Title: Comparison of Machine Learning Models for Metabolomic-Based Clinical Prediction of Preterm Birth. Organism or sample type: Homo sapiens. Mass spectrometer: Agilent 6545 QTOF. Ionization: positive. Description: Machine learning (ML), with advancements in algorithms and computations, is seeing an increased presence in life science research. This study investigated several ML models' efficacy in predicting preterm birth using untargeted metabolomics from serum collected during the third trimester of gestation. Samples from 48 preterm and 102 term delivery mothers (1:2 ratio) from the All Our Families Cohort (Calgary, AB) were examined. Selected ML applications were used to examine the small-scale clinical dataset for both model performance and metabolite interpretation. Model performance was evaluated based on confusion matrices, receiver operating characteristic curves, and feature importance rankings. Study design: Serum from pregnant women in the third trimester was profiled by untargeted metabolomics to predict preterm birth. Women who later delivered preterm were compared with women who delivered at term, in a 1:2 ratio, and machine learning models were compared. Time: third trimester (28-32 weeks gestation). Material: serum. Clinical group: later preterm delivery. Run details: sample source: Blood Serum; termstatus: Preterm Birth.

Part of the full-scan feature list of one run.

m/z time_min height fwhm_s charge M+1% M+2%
139.988 14.74 8.2e3 16 - - -
184.985 14.74 6.0e4 18 1 4 30
100.956 14.74 9.6e3 14 - - -
143.959 14.75 2.9e4 17 1 3 34
91.504 14.75 1.2e4 10 - - -
69.994 14.76 1.8e4 9 - - -
201.975 14.76 1.1e4 11 - - -
90.507 14.76 3.4e4 11 - - -
98.961 14.76 3.2e4 15 - - -
140.995 14.76 8.6e3 17 - - -
619.490 14.84 1.6e4 11 1 28 5
281.247 14.85 1.4e4 6 1 16 -
121.051 15.09 7.0e4 22 - - -
121.051 15.49 1.1e5 22 1 4 -
121.051 16.21 1.0e5 22 - - -
121.051 16.26 1.1e5 22 1 4 -
121.051 16.82 1.1e5 22 - - -
121.051 17.66 1.1e5 44 - - -
121.051 18.07 1.0e5 22 - - -
922.010 18.21 2.4e5 22 - - -
